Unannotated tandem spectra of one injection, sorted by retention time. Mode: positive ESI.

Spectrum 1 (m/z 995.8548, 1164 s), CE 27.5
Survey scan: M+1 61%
ion 71.0371: 48
ion 86.0965: 65
ion 91.9488: 121
ion 91.9538: 103
ion 130.1197: 54
ion 184.0741: 999
ion 268.0243: 57
ion 293.9653: 62
ion 380.3676: 63
ion 903.3802: 70

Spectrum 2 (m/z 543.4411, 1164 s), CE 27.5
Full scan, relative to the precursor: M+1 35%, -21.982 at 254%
ion 57.0704: 496
ion 60.9769: 286
ion 71.0858: 626
ion 81.0702: 697
ion 91.9490: 999
ion 91.9552: 581
ion 95.0860: 652
ion 109.1022: 387
ion 114.1118: 309
ion 172.8982: 310
ion 183.1751: 291
ion 257.2123: 821
ion 543.4479: 431

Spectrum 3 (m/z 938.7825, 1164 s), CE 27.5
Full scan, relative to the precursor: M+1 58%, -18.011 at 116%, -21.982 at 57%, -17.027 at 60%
ion 91.9538: 999
ion 95.0860: 317
ion 200.8051: 295
ion 680.4147: 329

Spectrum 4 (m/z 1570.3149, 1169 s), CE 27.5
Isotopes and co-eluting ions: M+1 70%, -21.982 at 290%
ion 126.6160: 55
ion 149.1039: 63
ion 164.2341: 84
ion 173.3838: 81
ion 213.0483: 83
ion 216.7404: 86
ion 771.6594: 164
ion 821.6653: 999
ion 847.6854: 609
ion 926.6360: 124
ion 932.6905: 123

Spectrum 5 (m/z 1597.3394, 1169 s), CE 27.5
ion 129.4234: 208
ion 172.6694: 235
ion 186.0271: 285
ion 328.8487: 351
ion 829.0095: 441
ion 847.6812: 856
ion 848.6854: 999
ion 873.6934: 545
ion 874.7017: 727
ion 941.9871: 427
ion 1528.3564: 450

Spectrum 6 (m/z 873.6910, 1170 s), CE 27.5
ion 91.9527: 614
ion 150.0565: 121
ion 156.0804: 134
ion 173.2077: 140
ion 175.2256: 149
ion 184.0742: 274
ion 651.2650: 142
ion 873.6999: 999

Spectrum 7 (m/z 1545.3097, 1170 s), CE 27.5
ion 125.3204: 117
ion 135.1017: 114
ion 193.1975: 161
ion 334.5579: 180
ion 354.7379: 161
ion 356.8575: 185
ion 494.4399: 267
ion 495.4350: 278
ion 501.5739: 214
ion 521.4638: 294
ion 522.4601: 525
ion 523.4691: 403
ion 771.6502: 257
ion 797.6675: 325
ion 821.6707: 892
ion 822.6707: 999
ion 830.1642: 216
ion 929.7896: 227

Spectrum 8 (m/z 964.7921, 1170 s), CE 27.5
ion 91.9502: 999
ion 95.0858: 274
ion 339.2897: 361
ion 603.9089: 314

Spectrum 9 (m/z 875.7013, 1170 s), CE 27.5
ion 91.9499: 470
ion 91.9551: 179
ion 138.8299: 142
ion 178.1081: 198
ion 184.0742: 999
ion 304.1060: 169
ion 479.8226: 174
ion 875.6989: 341

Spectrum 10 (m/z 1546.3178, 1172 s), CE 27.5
ion 467.4141: 37
ion 489.3950: 36
ion 493.4260: 55
ion 515.4078: 75
ion 521.4586: 116
ion 543.4396: 135
ion 549.4927: 42
ion 569.4559: 54
ion 571.4706: 59
ion 575.5063: 50
ion 597.4859: 77
ion 745.6354: 35
ion 771.6503: 699
ion 797.6652: 999
ion 823.6837: 150

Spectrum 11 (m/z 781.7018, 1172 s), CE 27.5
ion 59.0609: 999
ion 64.9084: 163
ion 77.9327: 196
ion 78.9679: 189
ion 91.9483: 868
ion 91.9548: 858
ion 119.8640: 244
ion 281.0595: 223
ion 403.1497: 246

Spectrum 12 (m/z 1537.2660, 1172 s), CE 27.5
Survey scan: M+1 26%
ion 116.0503: 71
ion 437.8041: 96
ion 517.4244: 117
ion 745.6318: 999
ion 746.5195: 102
ion 746.6348: 858

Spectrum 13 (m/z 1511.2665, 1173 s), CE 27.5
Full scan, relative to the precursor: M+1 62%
ion 108.9686: 979
ion 149.0881: 678
ion 204.9755: 747
ion 206.9308: 732
ion 228.0989: 774
ion 249.7524: 707
ion 302.2178: 759
ion 323.6992: 813
ion 334.4351: 636
ion 334.4933: 636
ion 336.6169: 743
ion 449.1362: 786
ion 482.1028: 713
ion 1101.1641: 999

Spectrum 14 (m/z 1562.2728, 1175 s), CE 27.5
ion 111.1087: 36
ion 139.1030: 37
ion 186.4036: 40
ion 258.8749: 47
ion 274.3239: 56
ion 489.3969: 122
ion 495.9060: 60
ion 745.6337: 743
ion 752.4555: 83
ion 761.3694: 68
ion 766.2078: 62
ion 771.6501: 999
ion 828.6506: 66
ion 877.6799: 78
ion 1099.1483: 70

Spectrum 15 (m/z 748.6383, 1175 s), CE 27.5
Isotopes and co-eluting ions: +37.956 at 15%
ion 57.0704: 71
ion 71.0857: 62
ion 73.9982: 36
ion 85.1015: 81
ion 91.9490: 57
ion 91.9538: 51
ion 95.0856: 66
ion 95.9850: 41
ion 109.1018: 69
ion 110.1046: 49
ion 428.3937: 50
ion 469.4153: 97
ion 491.3959: 94
ion 497.4453: 103
ion 498.4494: 106
ion 519.4355: 64
ion 525.4811: 86
ion 526.4805: 60
ion 547.4622: 55
ion 548.4633: 87
ion 748.6445: 999

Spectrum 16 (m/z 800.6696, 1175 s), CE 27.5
ion 83.0856: 177
ion 91.9531: 535
ion 184.0741: 588
ion 217.8704: 193
ion 247.7262: 206
ion 507.1877: 197
ion 662.6011: 207
ion 800.6754: 999

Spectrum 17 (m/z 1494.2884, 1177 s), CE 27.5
ion 109.1016: 36
ion 183.1752: 33
ion 467.4114: 121
ion 468.4133: 58
ion 489.3951: 136
ion 490.3962: 55
ion 495.4421: 60
ion 496.4446: 31
ion 517.4243: 60
ion 521.4586: 62
ion 523.4738: 54
ion 543.4402: 79
ion 544.4414: 55
ion 545.4549: 62
ion 549.4899: 64
ion 550.4907: 36
ion 571.4714: 59
ion 572.4745: 49
ion 745.6349: 496
ion 746.6380: 465
ion 771.6497: 999
ion 772.6536: 903

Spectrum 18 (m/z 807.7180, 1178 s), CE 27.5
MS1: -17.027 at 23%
ion 59.0609: 579
ion 91.9523: 999
ion 128.8799: 214
ion 184.0746: 437
ion 253.1474: 266
ion 337.9311: 281
ion 539.3019: 271
ion 779.8267: 262

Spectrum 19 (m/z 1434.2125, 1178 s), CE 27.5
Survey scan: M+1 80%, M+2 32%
ion 154.8895: 97
ion 160.8376: 92
ion 161.9089: 92
ion 189.0955: 88
ion 343.2248: 838
ion 350.7975: 93
ion 353.0647: 91
ion 580.0449: 99
ion 711.5677: 999
ion 745.6247: 153
ion 1095.4554: 110

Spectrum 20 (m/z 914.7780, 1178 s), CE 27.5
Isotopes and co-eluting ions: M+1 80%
ion 69.0704: 450
ion 71.0861: 289
ion 81.0705: 764
ion 83.0861: 387
ion 91.9486: 628
ion 91.9547: 616
ion 95.0861: 484
ion 97.1018: 561
ion 109.1020: 431
ion 121.1023: 606
ion 184.0756: 324
ion 265.2528: 326
ion 339.2919: 999
ion 379.3393: 283
ion 381.3030: 349
ion 577.5219: 636
ion 591.4950: 420
ion 601.5221: 422
ion 702.1977: 319
ion 880.2756: 322
ion 908.8679: 283

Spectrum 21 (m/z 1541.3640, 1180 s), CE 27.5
ion 109.1014: 398
ion 111.1169: 110
ion 121.1017: 161
ion 123.1171: 213
ion 135.1173: 134
ion 137.1331: 115
ion 183.1747: 336
ion 211.2061: 124
ion 239.2377: 91
ion 245.2260: 83
ion 247.2435: 77
ion 257.2106: 65
ion 263.2367: 166
ion 265.2521: 87
ion 439.3794: 153
ion 467.4094: 494
ion 468.4134: 256
ion 493.4270: 335
ion 494.4303: 90
ion 495.4422: 763
ion 496.4463: 299
ion 519.4422: 999
ion 520.4459: 437
ion 521.4589: 895
ion 522.4622: 386
ion 523.4725: 232
ion 524.4741: 109
ion 547.4733: 578
ion 548.4752: 188
ion 549.4885: 392
ion 550.4912: 167
ion 573.4854: 95
ion 575.5051: 353
ion 576.5062: 183
ion 601.5229: 306
ion 602.5223: 159

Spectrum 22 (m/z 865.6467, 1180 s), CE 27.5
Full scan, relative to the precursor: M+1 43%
ion 81.0701: 192
ion 90.9768: 87
ion 91.9506: 463
ion 127.9466: 102
ion 164.9335: 95
ion 197.0811: 576
ion 198.0849: 277
ion 323.0041: 134
ion 344.2354: 91
ion 365.2184: 101
ion 371.3862: 104
ion 422.0128: 105
ion 593.6100: 117
ion 797.6647: 999

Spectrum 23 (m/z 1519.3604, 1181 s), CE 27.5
ion 211.4525: 100
ion 215.5117: 103
ion 318.5977: 107
ion 496.4392: 143
ion 597.4849: 122
ion 745.6301: 280
ion 748.3563: 118
ion 771.6523: 128
ion 797.6625: 999
ion 1509.9926: 167

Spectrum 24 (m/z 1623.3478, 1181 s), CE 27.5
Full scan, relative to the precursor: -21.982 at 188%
ion 133.4151: 261
ion 134.0490: 218
ion 201.0565: 299
ion 215.5046: 285
ion 227.1376: 318
ion 251.6496: 307
ion 291.4193: 384
ion 311.1385: 400
ion 630.2252: 463
ion 847.6870: 990
ion 848.6964: 613
ion 873.6816: 781
ion 874.7089: 861
ion 899.7076: 999
ion 900.7168: 514
ion 900.9701: 389
ion 913.0935: 399

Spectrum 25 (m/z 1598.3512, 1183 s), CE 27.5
ion 495.4432: 49
ion 517.4210: 62
ion 519.4440: 91
ion 520.4472: 50
ion 521.4594: 61
ion 522.4622: 38
ion 541.4251: 164
ion 542.4308: 67
ion 543.4431: 64
ion 544.4433: 50
ion 547.4727: 33
ion 569.4590: 100
ion 570.4601: 54
ion 573.4865: 39
ion 595.4785: 53
ion 597.4899: 58
ion 598.4927: 45
ion 602.5227: 40
ion 623.5076: 87
ion 624.5106: 37
ion 772.6445: 32
ion 797.6643: 801
ion 797.8103: 36
ion 798.6686: 673
ion 823.6812: 999
ion 824.6846: 891
ion 849.7010: 99
ion 850.7095: 122

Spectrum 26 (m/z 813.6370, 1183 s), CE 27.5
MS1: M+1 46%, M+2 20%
ion 77.8944: 81
ion 83.9974: 80
ion 91.9470: 171
ion 91.9532: 560
ion 92.0774: 74
ion 125.8974: 78
ion 184.0741: 999
ion 745.6343: 388

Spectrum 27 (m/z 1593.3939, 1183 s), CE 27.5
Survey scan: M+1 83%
ion 117.4551: 52
ion 117.5698: 59
ion 121.0769: 57
ion 145.1315: 58
ion 183.1755: 93
ion 265.2543: 103
ion 289.3139: 95
ion 408.2265: 98
ion 426.3884: 103
ion 489.8497: 122
ion 495.4452: 336
ion 519.4415: 999
ion 521.4565: 742
ion 547.4738: 538
ion 573.4903: 216
ion 575.5095: 531
ion 601.5251: 291
ion 734.9054: 123
ion 891.6484: 129
ion 1192.7700: 127
ion 1196.4990: 135
ion 1446.6224: 145
ion 1558.5978: 135

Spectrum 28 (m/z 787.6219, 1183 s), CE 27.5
ion 69.0147: 55
ion 86.0969: 68
ion 91.9533: 244
ion 120.9510: 60
ion 158.0858: 80
ion 182.1986: 71
ion 184.0742: 999
ion 185.0780: 93
ion 282.8505: 72
ion 746.6306: 118

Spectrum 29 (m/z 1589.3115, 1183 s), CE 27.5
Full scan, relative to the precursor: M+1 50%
ion 188.8345: 695
ion 273.1969: 765
ion 370.2689: 843
ion 1511.2007: 999

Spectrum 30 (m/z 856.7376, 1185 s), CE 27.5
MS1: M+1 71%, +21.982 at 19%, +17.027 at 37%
ion 67.0546: 587
ion 69.0700: 319
ion 71.0859: 309
ion 80.9479: 456
ion 81.0702: 496
ion 83.0858: 413
ion 91.9499: 376
ion 93.0703: 501
ion 95.0860: 999
ion 106.9090: 279
ion 121.1012: 460
ion 135.1177: 604
ion 184.0744: 366
ion 256.1125: 353
ion 547.4763: 443
ion 561.4863: 469
ion 813.8729: 366

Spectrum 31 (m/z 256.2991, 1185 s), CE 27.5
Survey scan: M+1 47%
ion 60.0812: 13
ion 256.3007: 999

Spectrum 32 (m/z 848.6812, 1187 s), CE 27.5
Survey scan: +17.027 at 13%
ion 63.9624: 145
ion 74.0967: 205
ion 91.9524: 874
ion 118.9486: 174
ion 643.6693: 202
ion 848.6895: 999

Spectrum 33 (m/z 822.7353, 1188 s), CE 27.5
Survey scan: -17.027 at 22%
ion 91.9532: 999
ion 263.1924: 278
ion 280.0382: 312
ion 424.4843: 306
ion 585.5077: 343
ion 592.4894: 345
ion 679.6584: 342
ion 705.6940: 386

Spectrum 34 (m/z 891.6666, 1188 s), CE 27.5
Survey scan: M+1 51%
ion 80.0571: 292
ion 91.9492: 999
ion 138.9447: 275
ion 174.0404: 289
ion 320.6726: 328
ion 423.8254: 368
ion 823.6738: 725

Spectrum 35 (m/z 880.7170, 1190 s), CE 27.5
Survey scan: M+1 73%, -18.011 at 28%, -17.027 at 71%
ion 69.9680: 285
ion 91.9515: 999
ion 259.1733: 380
ion 538.0093: 315

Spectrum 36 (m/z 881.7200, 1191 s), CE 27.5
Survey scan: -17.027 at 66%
ion 91.9533: 999
ion 208.8030: 279
ion 358.1337: 304
ion 398.3482: 318
ion 823.6884: 398

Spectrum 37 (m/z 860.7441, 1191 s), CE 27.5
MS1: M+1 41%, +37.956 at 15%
ion 60.0812: 270
ion 71.9819: 168
ion 91.9488: 999
ion 91.9551: 550
ion 92.9476: 172
ion 238.0346: 211
ion 467.9255: 211

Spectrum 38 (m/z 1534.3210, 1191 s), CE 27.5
ion 150.0915: 322
ion 191.4670: 321
ion 243.4490: 282
ion 551.8342: 353
ion 749.3125: 346
ion 786.6736: 371
ion 797.6608: 999
ion 798.6564: 431
ion 980.9378: 342
ion 1259.9283: 384

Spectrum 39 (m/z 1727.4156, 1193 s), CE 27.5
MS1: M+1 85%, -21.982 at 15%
ion 119.4578: 184
ion 130.9619: 158
ion 153.2864: 175
ion 189.0331: 201
ion 237.2977: 235
ion 350.5433: 253
ion 549.6434: 305
ion 875.7114: 379
ion 899.7164: 999
ion 925.7274: 589
ion 926.7314: 513
ion 967.4008: 370
ion 1134.5726: 326

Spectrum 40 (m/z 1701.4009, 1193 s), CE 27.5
ion 125.3914: 269
ion 146.1925: 286
ion 198.8071: 333
ion 234.0629: 404
ion 297.8631: 423
ion 407.2524: 519
ion 873.7005: 913
ion 899.7183: 999
ion 900.7209: 955
ion 925.7303: 674

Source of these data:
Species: Mus musculus
Acquired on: Thermo Q Exactive Orbitrap
Sample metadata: material: blood plasma; treatment: vehicle; medium: linoleic acid-enriched diet; diet: LA; chromatography: Reversed phase; Thermo Acclaim C30 (150 x 2.1mm,3um); sample source: Plasma
Data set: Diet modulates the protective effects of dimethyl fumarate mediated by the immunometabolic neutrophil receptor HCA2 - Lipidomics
